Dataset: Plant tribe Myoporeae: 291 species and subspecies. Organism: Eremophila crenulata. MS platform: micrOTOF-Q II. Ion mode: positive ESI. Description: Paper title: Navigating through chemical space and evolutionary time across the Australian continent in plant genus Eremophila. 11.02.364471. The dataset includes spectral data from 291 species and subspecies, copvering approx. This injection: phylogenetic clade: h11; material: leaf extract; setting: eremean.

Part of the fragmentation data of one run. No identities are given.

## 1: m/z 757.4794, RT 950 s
M/Z | RelativeIntensity
:--- | :---
301.215 | 100.0
255.211 | 83.7
343.225 | 66.7
283.205 | 47.9
131.086 | 22.4
319.224 | 22.3
361.236 | 19.7
302.218 | 18.4
273.219 | 16.9
256.215 | 15.3
344.230 | 14.1
315.228 | 12.5
284.209 | 11.8
189.090 | 8.9
173.132 | 8.3
199.147 | 7.0
245.152 | 7.0
145.100 | 6.8
109.101 | 4.8
320.232 | 4.3
362.245 | 4.3
159.116 | 4.2

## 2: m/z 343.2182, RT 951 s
M/Z | RelativeIntensity
:--- | :---
173.131 | 100.0
131.084 | 77.1
255.210 | 61.9
145.101 | 60.7
199.148 | 47.0
171.115 | 43.4
69.069 | 42.2
157.100 | 38.9
143.085 | 36.5
159.114 | 33.8
95.085 | 31.7
185.132 | 31.5
109.100 | 31.2
283.205 | 28.5
119.084 | 27.9
105.070 | 26.9
117.069 | 22.7
81.069 | 22.4
91.054 | 21.2
133.100 | 20.4
107.085 | 20.2
213.160 | 20.1

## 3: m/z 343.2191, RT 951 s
M/Z | RelativeIntensity
:--- | :---
173.131 | 100.0
145.100 | 69.3
255.210 | 65.1
131.087 | 57.4
171.117 | 38.5
199.149 | 35.2
157.100 | 30.6
185.132 | 30.5
143.085 | 30.0
109.101 | 29.8
69.069 | 28.5
159.114 | 27.1
147.114 | 24.6
95.085 | 23.7
105.069 | 23.1
283.204 | 23.0
133.099 | 22.6
107.085 | 22.5
213.164 | 22.2
81.069 | 19.6
119.085 | 19.3
256.216 | 17.6

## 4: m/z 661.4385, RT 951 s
M/Z | RelativeIntensity
:--- | :---
255.209 | 100.0
283.205 | 76.1
131.085 | 60.8
301.215 | 31.4
199.147 | 23.8
189.093 | 17.8
109.102 | 17.1
284.210 | 16.1
343.226 | 15.6
149.057 | 15.2
145.100 | 14.6
256.214 | 14.4
159.115 | 11.4
173.132 | 11.1
245.152 | 8.8
117.068 | 8.5
217.120 | 8.3
123.116 | 8.2
105.067 | 7.8
191.114 | 7.7
135.117 | 7.4
171.117 | 7.2

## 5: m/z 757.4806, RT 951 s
M/Z | RelativeIntensity
:--- | :---
301.216 | 100.0
255.210 | 83.9
343.225 | 59.7
283.205 | 46.8
131.085 | 21.5
361.237 | 21.3
302.219 | 19.3
256.213 | 17.9
319.227 | 17.0
273.220 | 15.1
344.229 | 15.1
315.232 | 10.9
284.210 | 10.1
189.091 | 8.7
245.152 | 7.9
145.101 | 6.8
191.105 | 6.7
173.132 | 6.4
199.150 | 5.7
175.077 | 5.3
205.122 | 4.8
109.100 | 4.5

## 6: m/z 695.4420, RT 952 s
M/Z | RelativeIntensity
:--- | :---
677.441 | 100.0
678.441 | 61.2
301.214 | 54.2
299.202 | 32.7
273.221 | 30.1
131.083 | 26.4
255.211 | 26.3
271.203 | 22.7
331.226 | 19.0
319.224 | 17.2
127.113 | 15.8
659.425 | 15.2
253.197 | 12.2
317.210 | 10.8
281.192 | 10.0
359.216 | 9.9
143.087 | 9.7
243.210 | 8.9
343.227 | 8.3
274.226 | 7.9
677.607 | 7.9
109.101 | 7.8

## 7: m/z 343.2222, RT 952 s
M/Z | RelativeIntensity
:--- | :---
173.132 | 100.0
255.210 | 63.9
145.100 | 53.0
131.084 | 51.1
199.146 | 46.0
185.131 | 38.1
283.203 | 35.0
143.086 | 33.1
157.101 | 31.6
171.116 | 31.4
105.070 | 30.3
93.070 | 29.6
91.053 | 27.1
109.102 | 26.1
119.085 | 26.1
159.115 | 26.0
213.165 | 26.0
117.070 | 25.0
147.117 | 24.8
95.084 | 24.2
174.134 | 23.3
69.070 | 22.7

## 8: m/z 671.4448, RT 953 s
M/Z | RelativeIntensity
:--- | :---
317.210 | 100.0
289.216 | 67.3
271.204 | 59.1
299.199 | 58.0
301.216 | 49.9
335.218 | 37.3
273.217 | 35.6
319.222 | 30.1
255.212 | 27.6
253.196 | 25.0
318.211 | 24.1
290.222 | 13.9
300.202 | 13.2
187.075 | 12.4
109.101 | 11.0
145.100 | 11.0
175.073 | 10.2
336.228 | 9.9
185.138 | 9.1
243.205 | 8.9
272.204 | 8.9
302.227 | 8.7

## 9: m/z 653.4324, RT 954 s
M/Z | RelativeIntensity
:--- | :---
317.211 | 100.0
301.215 | 68.9
299.203 | 68.1
271.204 | 57.2
289.216 | 52.1
335.219 | 43.6
273.221 | 42.2
319.225 | 33.3
318.214 | 31.0
272.206 | 23.9
300.197 | 21.7
253.200 | 21.6
290.211 | 21.6
243.211 | 20.8
185.130 | 19.6
255.207 | 16.6
187.076 | 16.5
109.101 | 14.4
189.175 | 13.5
336.225 | 12.1
302.224 | 11.6
189.091 | 11.5

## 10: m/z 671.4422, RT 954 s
M/Z | RelativeIntensity
:--- | :---
317.209 | 100.0
289.216 | 53.6
271.203 | 50.4
299.200 | 44.6
301.216 | 42.1
273.217 | 29.8
318.215 | 26.1
253.195 | 22.4
319.228 | 21.2
335.224 | 20.4
272.211 | 11.2
290.211 | 11.2
300.202 | 10.0
243.209 | 9.6
255.209 | 9.5
336.225 | 9.0
127.111 | 8.7
131.084 | 8.0
109.099 | 7.9
302.219 | 7.8
197.131 | 7.3
281.187 | 7.3

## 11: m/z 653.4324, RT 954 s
M/Z | RelativeIntensity
:--- | :---
317.209 | 100.0
271.205 | 63.9
299.201 | 62.9
289.214 | 61.7
301.215 | 49.4
273.219 | 37.9
253.192 | 36.5
335.219 | 23.5
318.214 | 22.4
319.226 | 20.0
290.221 | 17.3
243.209 | 15.1
255.206 | 14.9
189.093 | 13.0
105.070 | 12.6
300.200 | 12.5
143.087 | 11.6
302.226 | 10.5
336.229 | 10.5
245.220 | 9.8
131.085 | 9.6
95.085 | 9.2

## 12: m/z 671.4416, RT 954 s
M/Z | RelativeIntensity
:--- | :---
317.210 | 100.0
289.213 | 52.0
271.205 | 48.6
301.215 | 48.1
299.199 | 43.4
335.223 | 28.6
273.217 | 27.7
319.222 | 24.8
318.215 | 22.5
253.193 | 20.4
255.214 | 17.2
300.195 | 12.2
131.083 | 12.0
290.215 | 10.3
302.214 | 10.1
243.207 | 9.1
187.074 | 8.9
336.224 | 8.4
261.219 | 7.3
197.132 | 6.6
145.102 | 6.6
169.102 | 6.5

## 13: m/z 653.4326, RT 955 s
M/Z | RelativeIntensity
:--- | :---
317.208 | 100.0
299.200 | 75.0
289.214 | 66.3
301.215 | 59.5
271.202 | 57.1
253.195 | 34.2
273.223 | 29.2
335.223 | 23.6
319.224 | 23.1
318.211 | 22.8
131.085 | 15.9
255.225 | 13.7
302.212 | 12.8
300.204 | 12.4
290.219 | 11.6
243.211 | 11.5
274.224 | 10.7
261.219 | 10.6
254.204 | 10.5
127.113 | 9.6
243.134 | 9.4
272.213 | 9.3

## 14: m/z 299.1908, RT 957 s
M/Z | RelativeIntensity
:--- | :---
107.084 | 100.0
255.209 | 91.6
95.083 | 67.6
145.100 | 59.2
121.100 | 53.7
93.071 | 48.8
135.117 | 42.4
109.100 | 41.6
81.069 | 40.5
91.052 | 38.3
105.072 | 38.3
159.115 | 38.3
133.100 | 37.8
119.083 | 30.9
171.113 | 30.8
69.070 | 28.9
79.053 | 27.0
177.158 | 26.4
131.086 | 24.8
189.091 | 24.1
117.070 | 23.7
199.147 | 23.7

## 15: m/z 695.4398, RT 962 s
M/Z | RelativeIntensity
:--- | :---
677.441 | 100.0
678.439 | 60.5
299.202 | 42.2
255.206 | 41.3
317.212 | 26.5
283.205 | 26.4
271.204 | 23.6
289.212 | 20.8
109.099 | 18.2
253.191 | 17.9
300.206 | 16.3
695.445 | 16.2
659.439 | 15.0
301.219 | 14.5
343.228 | 14.5
95.086 | 13.7
133.096 | 13.1
253.234 | 13.1
617.406 | 13.0
318.241 | 11.8
679.421 | 11.2
199.150 | 10.2

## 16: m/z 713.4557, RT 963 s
M/Z | RelativeIntensity
:--- | :---
677.439 | 100.0
678.454 | 55.9
299.199 | 51.1
255.208 | 41.0
283.200 | 38.6
271.206 | 30.1
317.218 | 29.3
618.431 | 25.6
635.434 | 24.7
253.199 | 21.2
659.420 | 21.2
617.414 | 20.8
343.220 | 19.9
284.210 | 19.1
660.435 | 17.9
636.431 | 15.6
679.441 | 14.6
289.218 | 13.5
109.101 | 13.4
335.221 | 11.5
631.520 | 11.3
301.205 | 11.2

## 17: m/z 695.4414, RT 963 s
M/Z | RelativeIntensity
:--- | :---
677.441 | 100.0
678.432 | 50.2
299.202 | 46.9
255.211 | 35.2
283.201 | 27.5
317.217 | 22.5
271.203 | 19.4
301.222 | 18.5
131.084 | 18.2
343.232 | 16.2
289.214 | 15.9
659.428 | 15.7
617.404 | 13.3
253.199 | 13.1
109.100 | 13.0
300.197 | 12.8
284.210 | 12.2
231.146 | 12.0
679.448 | 10.5
145.101 | 10.1
582.397 | 9.9
618.404 | 9.6

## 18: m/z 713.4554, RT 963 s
M/Z | RelativeIntensity
:--- | :---
677.438 | 100.0
678.444 | 33.8
299.208 | 24.9
253.191 | 22.7
255.210 | 22.7
635.423 | 22.7
317.206 | 18.5
283.204 | 18.0
659.426 | 16.1
343.228 | 14.9
271.200 | 12.1
301.211 | 11.7
617.421 | 11.0
679.449 | 10.4
660.434 | 10.4
199.146 | 10.3
618.415 | 10.3
289.204 | 8.4
131.089 | 8.3
243.135 | 8.2
344.233 | 8.2
636.431 | 7.9

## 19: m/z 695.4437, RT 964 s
M/Z | RelativeIntensity
:--- | :---
677.440 | 100.0
678.444 | 57.4
255.214 | 36.2
283.205 | 29.4
299.198 | 28.6
695.447 | 24.9
271.206 | 23.2
343.223 | 16.9
317.211 | 16.6
659.446 | 16.6
131.085 | 16.3
301.214 | 14.7
185.128 | 14.0
253.190 | 14.0
109.099 | 13.5
679.445 | 13.0
300.203 | 12.1
197.132 | 11.7
617.412 | 11.0
660.437 | 10.2
289.212 | 10.0
284.209 | 9.8

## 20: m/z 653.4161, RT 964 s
M/Z | RelativeIntensity
:--- | :---
317.208 | 100.0
301.214 | 86.0
271.206 | 58.5
289.215 | 54.5
299.199 | 48.3
335.223 | 41.0
273.220 | 37.4
319.224 | 36.0
255.210 | 30.5
318.212 | 27.8
253.200 | 24.7
302.219 | 21.5
300.202 | 16.7
243.210 | 14.5
290.221 | 13.3
199.146 | 12.7
272.209 | 12.3
143.085 | 11.9
127.110 | 11.6
173.132 | 10.6
336.224 | 10.6
109.100 | 10.1

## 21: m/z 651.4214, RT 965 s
M/Z | RelativeIntensity
:--- | :---
317.207 | 100.0
301.215 | 81.2
271.204 | 63.2
299.200 | 54.9
255.208 | 46.9
273.222 | 40.3
319.223 | 40.3
289.216 | 39.3
315.190 | 33.1
335.224 | 32.3
318.213 | 23.7
283.205 | 18.9
145.097 | 18.3
189.087 | 17.3
175.077 | 15.7
131.087 | 14.4
243.127 | 14.4
231.132 | 14.2
143.087 | 13.7
302.218 | 12.7
253.191 | 12.6
173.131 | 12.4

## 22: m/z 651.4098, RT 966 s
M/Z | RelativeIntensity
:--- | :---
301.216 | 100.0
317.208 | 92.6
299.200 | 53.7
319.224 | 42.0
255.208 | 39.6
289.214 | 39.3
271.205 | 38.1
651.417 | 34.5
189.087 | 30.5
273.225 | 29.4
315.190 | 26.6
143.085 | 25.6
335.219 | 24.4
302.224 | 18.0
245.224 | 16.5
318.209 | 15.8
131.086 | 15.7
283.198 | 14.8
161.093 | 14.6
159.113 | 14.1
231.130 | 13.7
245.153 | 13.5

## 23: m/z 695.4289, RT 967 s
M/Z | RelativeIntensity
:--- | :---
677.432 | 100.0
678.444 | 33.7
299.197 | 31.6
317.207 | 29.8
255.210 | 23.3
271.202 | 22.8
283.203 | 22.2
343.218 | 21.0
131.086 | 18.8
183.118 | 15.4
659.429 | 14.3
185.130 | 14.2
284.205 | 13.8
659.479 | 13.8
199.149 | 13.6
289.211 | 12.6
127.108 | 11.7
91.049 | 11.2
679.497 | 11.0
679.449 | 10.8
617.474 | 10.7
301.221 | 10.6

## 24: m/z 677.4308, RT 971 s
M/Z | RelativeIntensity
:--- | :---
301.215 | 100.0
245.222 | 90.5
274.223 | 84.9
273.216 | 80.1
255.208 | 69.8
145.100 | 61.9
81.072 | 60.3
299.197 | 60.3
131.084 | 57.9
117.066 | 56.3
256.213 | 55.5
105.071 | 54.0
161.090 | 54.0
187.087 | 54.0
83.084 | 51.6
272.269 | 51.6
281.184 | 50.0
95.095 | 49.2
499.797 | 49.2
331.215 | 48.4
187.132 | 47.6
127.128 | 46.0

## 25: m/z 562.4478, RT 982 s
M/Z | RelativeIntensity
:--- | :---
504.507 | 100.0
174.138 | 82.3
560.347 | 80.6

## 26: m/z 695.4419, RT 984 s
M/Z | RelativeIntensity
:--- | :---
677.438 | 100.0
678.434 | 51.3
299.199 | 47.0
283.202 | 36.8
271.205 | 23.3
343.221 | 21.5
255.208 | 19.1
659.425 | 16.6
131.083 | 14.7
253.188 | 13.3
679.427 | 13.1
317.206 | 12.4
109.100 | 11.9
300.235 | 11.2
617.411 | 10.7
617.477 | 10.5
145.095 | 10.3
301.206 | 10.2
300.198 | 9.9
127.111 | 9.6
318.217 | 9.5
289.212 | 8.6

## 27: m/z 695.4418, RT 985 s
M/Z | RelativeIntensity
:--- | :---
677.438 | 100.0
678.439 | 47.0
299.199 | 39.4
255.209 | 24.9
283.205 | 18.6
317.210 | 17.7
271.207 | 14.3
659.421 | 13.7
343.224 | 12.9
300.196 | 10.9
289.212 | 9.8
131.086 | 9.3
617.414 | 9.3
284.205 | 8.2
695.452 | 8.1
109.103 | 7.8
679.423 | 6.6
301.218 | 6.1
660.429 | 6.0
173.129 | 6.0
253.196 | 5.7
157.100 | 5.7

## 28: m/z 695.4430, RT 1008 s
M/Z | RelativeIntensity
:--- | :---
695.450 | 100.0
299.199 | 24.9
271.207 | 16.2
253.189 | 13.5
319.234 | 9.0
109.104 | 8.1
331.219 | 7.6
273.220 | 7.3
143.080 | 7.1
157.096 | 6.9
281.217 | 6.9
119.109 | 6.6
301.203 | 6.3
279.280 | 6.0
245.214 | 6.0
360.232 | 5.6
203.107 | 5.4
341.245 | 4.9
573.331 | 4.9
173.136 | 4.8
359.226 | 4.8
127.107 | 4.7

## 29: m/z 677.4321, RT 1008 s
M/Z | RelativeIntensity
:--- | :---
677.438 | 100.0
109.104 | 9.8
131.083 | 9.2
131.109 | 8.3
299.209 | 8.2
129.065 | 7.3
273.227 | 7.0
163.146 | 6.9
199.148 | 6.8
255.213 | 6.5
185.134 | 6.4
127.117 | 6.3
291.222 | 5.9
105.067 | 5.6
145.096 | 5.6
319.202 | 5.4
149.107 | 5.3
203.105 | 5.3
323.208 | 5.3
246.230 | 5.2
341.191 | 5.0
163.072 | 4.9

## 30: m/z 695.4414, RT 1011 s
M/Z | RelativeIntensity
:--- | :---
695.451 | 100.0
359.214 | 11.1
271.206 | 11.0
299.202 | 10.4
109.100 | 9.7
253.196 | 9.1
317.212 | 6.8
145.106 | 6.4
95.083 | 6.2
185.136 | 6.2
359.276 | 6.0
301.221 | 6.0
131.086 | 5.7
123.117 | 5.1
189.087 | 5.1
169.095 | 4.8
160.132 | 4.4
69.072 | 4.3
189.156 | 4.3
677.428 | 4.2
259.156 | 4.1
187.082 | 4.0

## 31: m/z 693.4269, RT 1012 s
M/Z | RelativeIntensity
:--- | :---
299.197 | 100.0
693.424 | 53.5
253.197 | 49.4
271.198 | 40.1
675.445 | 33.2
281.188 | 29.1
109.099 | 25.7
127.109 | 24.9
317.208 | 24.2
359.213 | 23.9
331.228 | 21.6
300.205 | 17.5
676.407 | 17.2
185.127 | 16.5
95.079 | 15.7
319.216 | 15.7
301.283 | 15.4
229.115 | 14.6
199.154 | 14.4
201.131 | 14.1
209.123 | 13.9
360.274 | 13.9

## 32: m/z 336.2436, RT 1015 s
M/Z | RelativeIntensity
:--- | :---
105.069 | 100.0
69.069 | 99.0
95.085 | 79.2
109.100 | 78.5
273.219 | 74.8
255.212 | 74.7
81.070 | 73.0
121.101 | 70.0
145.101 | 68.5
107.085 | 64.6
143.086 | 62.6
189.162 | 62.5
131.087 | 61.6
199.149 | 58.0
119.085 | 57.2
91.054 | 53.3
117.070 | 52.5
135.117 | 52.5
149.130 | 52.3
133.102 | 51.1
147.116 | 46.6
163.147 | 43.8

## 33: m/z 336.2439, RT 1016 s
M/Z | RelativeIntensity
:--- | :---
69.070 | 100.0
95.084 | 84.4
105.069 | 83.1
255.209 | 83.0
273.219 | 78.9
81.069 | 76.6
133.101 | 72.0
109.101 | 72.0
131.083 | 71.0
143.085 | 65.1
117.070 | 60.5
189.163 | 58.6
91.053 | 57.9
199.148 | 56.8
121.101 | 53.9
245.226 | 48.3
107.083 | 47.8
149.131 | 46.5
147.116 | 46.1
149.095 | 45.1
145.102 | 45.0
119.084 | 44.7

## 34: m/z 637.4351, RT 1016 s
M/Z | RelativeIntensity
:--- | :---
301.214 | 100.0
273.220 | 73.6
319.225 | 54.6
255.209 | 32.1
302.218 | 23.1
274.223 | 14.1
245.226 | 11.7
320.231 | 9.4
189.162 | 7.9
189.091 | 6.5
149.096 | 6.5
256.213 | 6.1
199.146 | 6.1
175.077 | 5.7
217.156 | 5.0
161.094 | 4.8
95.084 | 4.6
131.086 | 4.2
283.202 | 4.1
109.100 | 4.0
123.117 | 4.0
161.132 | 3.8

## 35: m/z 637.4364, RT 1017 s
M/Z | RelativeIntensity
:--- | :---
301.215 | 100.0
273.220 | 67.3
319.224 | 43.6
255.210 | 35.1
302.218 | 21.4
274.224 | 11.9
245.225 | 10.8
320.229 | 10.2
189.161 | 6.8
189.091 | 6.3
149.096 | 5.9
199.147 | 5.7
256.214 | 5.3
131.084 | 4.7
217.158 | 4.3
175.074 | 4.2
109.101 | 4.1
119.085 | 3.8
161.095 | 3.8
149.130 | 3.6
143.087 | 3.2
145.100 | 3.2

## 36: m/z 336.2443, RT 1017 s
M/Z | RelativeIntensity
:--- | :---
69.070 | 100.0
255.210 | 82.6
105.069 | 77.7
95.084 | 72.5
273.220 | 69.6
131.085 | 68.1
133.101 | 64.4
109.101 | 63.4
143.085 | 62.8
145.101 | 55.9
117.069 | 55.0
245.224 | 52.1
91.054 | 50.4
161.131 | 50.1
149.131 | 49.4
147.116 | 48.8
199.149 | 48.7
81.069 | 47.3
119.085 | 47.1
163.148 | 46.2
135.116 | 44.2
189.162 | 44.1

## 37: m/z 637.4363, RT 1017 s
M/Z | RelativeIntensity
:--- | :---
301.215 | 100.0
273.220 | 64.6
319.225 | 45.1
255.210 | 30.9
302.218 | 19.4
274.224 | 12.8
245.225 | 12.1
320.230 | 7.7
189.092 | 6.3
189.162 | 6.0
149.096 | 5.6
199.148 | 4.8
256.214 | 4.5
217.157 | 4.4
175.074 | 3.9
105.068 | 3.9
109.101 | 3.8
145.101 | 3.7
131.085 | 3.7
161.095 | 3.7
143.084 | 3.5
149.131 | 3.3

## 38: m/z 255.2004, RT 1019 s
M/Z | RelativeIntensity
:--- | :---
143.086 | 100.0
129.072 | 74.6
145.100 | 59.3
157.100 | 54.1
185.129 | 52.7
171.116 | 51.1
131.086 | 48.8
133.101 | 48.0
107.085 | 45.0
199.148 | 44.7
91.056 | 40.8
95.085 | 38.3
119.086 | 34.2
105.070 | 33.2
159.115 | 31.3
81.069 | 28.0
121.100 | 27.5
117.070 | 27.2
147.117 | 24.6
109.099 | 20.7
93.071 | 20.1
213.163 | 20.1

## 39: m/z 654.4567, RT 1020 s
M/Z | RelativeIntensity
:--- | :---
319.225 | 100.0
301.215 | 86.5
336.251 | 46.1
273.220 | 25.7
302.217 | 23.7
320.228 | 19.4
337.257 | 11.7
635.435 | 9.3
255.212 | 8.1
299.203 | 6.7
274.224 | 6.7
189.090 | 5.0
338.257 | 3.8
321.224 | 3.5
189.159 | 3.5
289.216 | 3.4
271.209 | 3.4
245.223 | 3.2
317.211 | 3.1
175.077 | 3.0
303.227 | 2.8
256.208 | 2.7

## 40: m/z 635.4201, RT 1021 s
M/Z | RelativeIntensity
:--- | :---
301.215 | 100.0
273.220 | 66.4
319.226 | 42.8
255.210 | 30.7
245.225 | 11.7
302.218 | 10.7
189.161 | 7.3
274.224 | 6.8
189.090 | 6.2
199.147 | 5.8
320.228 | 4.7
105.070 | 4.7
256.213 | 4.2
191.141 | 4.1
131.086 | 3.8
149.096 | 3.8
119.083 | 3.7
217.155 | 3.5
175.072 | 3.4
145.103 | 3.4
135.116 | 3.3
161.096 | 3.2

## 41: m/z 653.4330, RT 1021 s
M/Z | RelativeIntensity
:--- | :---
319.224 | 100.0
301.215 | 94.2
336.251 | 44.4
273.220 | 29.3
302.218 | 19.4
320.228 | 13.3
255.210 | 11.3
337.258 | 8.6
635.431 | 8.5
317.215 | 7.1
274.225 | 6.3
315.187 | 6.2
299.198 | 6.2
189.091 | 5.0
636.423 | 4.5
271.205 | 3.8
617.421 | 3.5
131.086 | 3.4
117.067 | 3.3
300.206 | 3.2
143.082 | 3.1
289.214 | 3.1

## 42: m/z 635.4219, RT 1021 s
M/Z | RelativeIntensity
:--- | :---
301.215 | 100.0
273.219 | 72.3
319.225 | 49.6
255.211 | 36.2
635.423 | 19.2
302.216 | 12.7
245.225 | 12.2
189.161 | 9.4
149.094 | 6.8
189.089 | 6.5
274.227 | 6.4
105.070 | 6.1
199.145 | 5.8
161.094 | 5.7
320.231 | 5.3
175.146 | 5.3
217.154 | 5.1
133.100 | 4.4
149.132 | 4.2
135.116 | 4.2
109.103 | 4.0
123.117 | 4.0

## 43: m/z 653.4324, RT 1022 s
M/Z | RelativeIntensity
:--- | :---
319.225 | 100.0
301.213 | 84.5
336.253 | 35.8
273.220 | 22.0
320.228 | 20.8
302.217 | 15.8
635.441 | 13.6
315.193 | 10.2
299.197 | 9.9
317.214 | 9.6
636.433 | 8.6
255.210 | 8.1
337.251 | 4.4
271.203 | 4.1
274.215 | 4.1
253.196 | 3.8
189.093 | 3.5
617.426 | 3.5
283.211 | 3.3
131.088 | 3.2
333.204 | 3.1
145.102 | 3.0

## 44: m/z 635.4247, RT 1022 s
M/Z | RelativeIntensity
:--- | :---
301.215 | 100.0
273.220 | 73.9
319.226 | 43.2
255.210 | 35.9
635.433 | 27.0
245.223 | 14.5
302.220 | 13.3
274.224 | 11.6
199.144 | 8.8
189.163 | 7.5
149.097 | 7.2
109.101 | 6.3
320.233 | 6.0
163.146 | 5.5
185.130 | 5.5
189.091 | 4.9
161.097 | 4.8
105.070 | 4.7
149.129 | 4.7
129.073 | 4.5
217.158 | 4.4
173.131 | 4.2

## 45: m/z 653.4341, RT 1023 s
M/Z | RelativeIntensity
:--- | :---
301.214 | 100.0
319.226 | 83.3
336.250 | 31.3
273.219 | 26.0
302.218 | 18.9
635.427 | 16.2
320.228 | 15.3
255.211 | 14.7
317.209 | 12.4
299.208 | 11.8
315.196 | 10.7
636.437 | 8.2
189.090 | 7.2
337.246 | 7.0
271.199 | 6.0
316.199 | 5.7
186.132 | 5.3
175.067 | 4.9
653.437 | 4.8
318.219 | 4.8
105.070 | 4.7
241.118 | 4.4

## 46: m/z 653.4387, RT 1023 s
M/Z | RelativeIntensity
:--- | :---
301.213 | 100.0
319.224 | 90.0
336.252 | 41.5
635.427 | 27.6
320.226 | 24.0
273.220 | 22.0
317.211 | 19.5
302.221 | 17.1
299.207 | 13.6
255.206 | 13.3
315.195 | 13.2
337.246 | 9.6
636.445 | 7.6
127.114 | 7.4
109.101 | 7.1
177.162 | 6.9
274.216 | 6.7
105.066 | 6.6
289.211 | 6.4
617.420 | 6.2
283.209 | 5.8
303.224 | 5.7

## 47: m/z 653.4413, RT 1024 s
M/Z | RelativeIntensity
:--- | :---
301.213 | 100.0
319.223 | 93.8
336.250 | 32.4
273.220 | 22.8
635.426 | 21.4
315.189 | 20.6
299.200 | 19.4
255.206 | 17.6
302.219 | 16.6
320.232 | 13.5
333.205 | 10.9
636.433 | 10.7
316.199 | 9.8
189.090 | 9.7
617.422 | 9.7
283.208 | 9.4
315.239 | 8.8
317.210 | 8.3
274.225 | 7.5
271.207 | 7.1
337.255 | 7.0
287.204 | 6.6

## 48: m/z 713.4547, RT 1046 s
M/Z | RelativeIntensity
:--- | :---
317.208 | 100.0
299.200 | 78.0
713.462 | 71.7
301.216 | 43.9
271.202 | 41.0
289.213 | 38.7
335.221 | 36.3
255.208 | 29.7
283.207 | 24.5
343.225 | 23.0
300.207 | 19.9
256.207 | 17.9
290.212 | 17.3
318.214 | 15.8
253.199 | 15.1
173.130 | 13.0
189.090 | 12.1
131.088 | 11.5
145.103 | 11.2
319.222 | 11.0
344.240 | 10.3
336.235 | 9.7

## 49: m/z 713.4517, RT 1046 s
M/Z | RelativeIntensity
:--- | :---
317.209 | 100.0
713.462 | 84.2
299.202 | 62.9
271.206 | 61.0
301.211 | 52.7
335.223 | 49.6
255.209 | 42.2
289.217 | 39.5
343.226 | 35.0
131.085 | 27.3
318.210 | 23.5
283.205 | 18.9
143.083 | 18.2
253.197 | 17.3
377.230 | 14.3
300.202 | 13.6
302.218 | 13.2
185.130 | 12.5
245.151 | 12.0
344.219 | 11.9
173.132 | 11.3
199.156 | 11.3

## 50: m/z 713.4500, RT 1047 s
M/Z | RelativeIntensity
:--- | :---
299.199 | 100.0
713.454 | 96.5
271.204 | 96.0
317.209 | 90.1
255.210 | 56.1
301.216 | 54.9
289.213 | 42.8
318.213 | 40.1
335.224 | 36.7
283.203 | 31.1
343.227 | 30.1
272.207 | 27.6
131.086 | 26.6
300.208 | 26.0
302.217 | 22.3
319.226 | 20.0
253.202 | 18.2
243.211 | 16.1
143.084 | 15.8
189.096 | 15.3
245.149 | 14.4
273.216 | 14.1

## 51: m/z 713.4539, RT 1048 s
M/Z | RelativeIntensity
:--- | :---
713.454 | 100.0
317.212 | 85.9
301.217 | 65.2
299.198 | 57.1
255.213 | 41.3
271.202 | 33.9
283.206 | 33.3
343.224 | 32.9
335.222 | 31.0
289.217 | 24.3
300.201 | 20.1
253.197 | 18.3
189.087 | 17.6
143.086 | 14.1
318.208 | 13.6
361.228 | 13.3
302.219 | 12.9
145.099 | 12.7
131.086 | 12.3
273.228 | 11.9
335.290 | 11.6
272.207 | 10.8

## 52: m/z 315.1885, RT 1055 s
M/Z | RelativeIntensity
:--- | :---
109.101 | 100.0
67.053 | 17.3
207.105 | 14.4
231.095 | 9.6
107.084 | 9.3
110.103 | 8.8
81.067 | 8.2
189.088 | 6.6
105.091 | 4.9
175.075 | 4.7
143.090 | 4.6
161.093 | 4.6
169.120 | 4.4
232.110 | 4.4
229.125 | 4.0
151.077 | 3.9
217.096 | 3.9
119.096 | 3.6
149.057 | 3.6
299.211 | 3.6

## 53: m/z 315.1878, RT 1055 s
M/Z | RelativeIntensity
:--- | :---
109.102 | 100.0
207.097 | 22.2
67.054 | 22.1
81.067 | 19.4
189.092 | 10.4
107.086 | 9.0
95.084 | 7.2
110.109 | 6.9
151.065 | 6.4
231.105 | 5.8
147.111 | 5.6
143.084 | 5.5
205.095 | 5.2
79.055 | 4.9
82.075 | 4.5
229.110 | 4.5
161.098 | 4.4

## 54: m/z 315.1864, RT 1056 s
M/Z | RelativeIntensity
:--- | :---
109.102 | 100.0
67.052 | 23.2
207.099 | 18.7
189.090 | 15.3
110.104 | 11.9
81.072 | 10.7
245.118 | 7.5
105.069 | 7.2
213.118 | 6.8
259.121 | 6.3
127.107 | 5.8
201.151 | 5.4
222.111 | 5.3
231.108 | 5.3
83.027 | 4.7
142.090 | 4.7
119.087 | 4.4
175.076 | 4.3
287.207 | 4.3
65.038 | 4.2
211.176 | 4.1

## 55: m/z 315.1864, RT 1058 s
M/Z | RelativeIntensity
:--- | :---
109.101 | 100.0
67.053 | 21.2
207.101 | 20.0
231.094 | 13.0
81.070 | 11.0
189.089 | 9.3
110.102 | 7.7
245.117 | 6.9
107.083 | 5.2
213.082 | 4.9
184.109 | 4.1
95.089 | 4.0
213.161 | 3.7
146.107 | 3.6
208.128 | 3.5
161.094 | 3.3
215.182 | 3.3
171.074 | 3.2
287.199 | 3.1
228.142 | 3.1

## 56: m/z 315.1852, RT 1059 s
M/Z | RelativeIntensity
:--- | :---
109.101 | 100.0
67.053 | 24.0
207.101 | 13.7
231.103 | 8.7
245.120 | 8.1
189.086 | 5.8
110.107 | 5.7
81.069 | 4.5
259.123 | 4.2
83.083 | 4.1
206.101 | 3.6
143.078 | 3.4
273.144 | 3.3
109.063 | 3.1
95.083 | 2.9
185.157 | 2.9
161.098 | 2.8
208.094 | 2.8
190.085 | 2.7
163.115 | 2.6

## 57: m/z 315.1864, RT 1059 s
M/Z | RelativeIntensity
:--- | :---
109.101 | 100.0
67.053 | 20.3
207.102 | 20.1
189.086 | 10.3
81.069 | 8.6
110.101 | 7.8
231.098 | 7.1
69.069 | 5.2
133.103 | 4.2
79.052 | 4.1
135.121 | 3.4
187.074 | 3.0
71.050 | 2.9
205.095 | 2.7
203.092 | 2.6
109.065 | 2.6
159.079 | 2.5
91.052 | 2.3
245.112 | 2.3

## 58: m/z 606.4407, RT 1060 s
M/Z | RelativeIntensity
:--- | :---
588.437 | 100.0
606.442 | 73.2
589.431 | 33.4
570.428 | 17.2
562.471 | 12.6
590.488 | 10.2
590.432 | 8.9
571.435 | 8.3
202.132 | 7.3
273.201 | 6.7
570.727 | 6.2
571.377 | 5.5
159.139 | 5.3
284.270 | 5.3
563.479 | 5.0
299.204 | 4.8
107.086 | 4.7
290.257 | 4.7
271.250 | 4.6

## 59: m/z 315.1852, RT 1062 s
M/Z | RelativeIntensity
:--- | :---
109.101 | 100.0
67.054 | 17.9
207.102 | 12.8
110.104 | 9.5
81.070 | 8.6
231.102 | 4.9
189.090 | 4.7
161.097 | 3.4

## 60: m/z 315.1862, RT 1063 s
M/Z | RelativeIntensity
:--- | :---
109.101 | 100.0
67.054 | 15.2
207.101 | 12.6
110.103 | 10.0
81.069 | 6.7
189.092 | 6.0
231.101 | 5.2
161.095 | 3.0

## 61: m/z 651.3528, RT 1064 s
M/Z | RelativeIntensity
:--- | :---
337.175 | 100.0
338.175 | 16.9
635.426 | 12.5
299.205 | 12.4
301.215 | 7.9
300.199 | 7.6
635.503 | 7.1
317.204 | 6.6
289.212 | 5.4
617.424 | 5.1
109.100 | 4.3
355.185 | 4.0
255.202 | 3.6
315.196 | 3.6
199.142 | 3.5
339.181 | 3.5
243.221 | 3.3
273.215 | 3.3
287.234 | 3.3
636.399 | 3.1
271.198 | 2.8
136.114 | 2.6

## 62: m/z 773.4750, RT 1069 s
M/Z | RelativeIntensity
:--- | :---
719.444 | 100.0
720.455 | 42.0
283.209 | 25.2
255.208 | 23.0
677.444 | 22.5
271.203 | 21.9
678.446 | 21.6
131.087 | 20.9
299.202 | 19.7
359.224 | 18.4
659.433 | 17.2
721.443 | 15.8
272.201 | 15.3
253.239 | 14.4
253.198 | 13.3
300.195 | 13.1
301.218 | 13.0
660.518 | 11.8
341.212 | 10.9
678.526 | 10.9
331.219 | 10.6
344.229 | 9.7

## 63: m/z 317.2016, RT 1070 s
M/Z | RelativeIntensity
:--- | :---
109.101 | 100.0
110.104 | 17.8
67.053 | 17.7
207.101 | 12.2
189.089 | 6.5
208.105 | 5.5
81.070 | 5.4
231.100 | 4.8
315.195 | 2.6
69.070 | 2.6
161.091 | 2.3
107.091 | 2.1
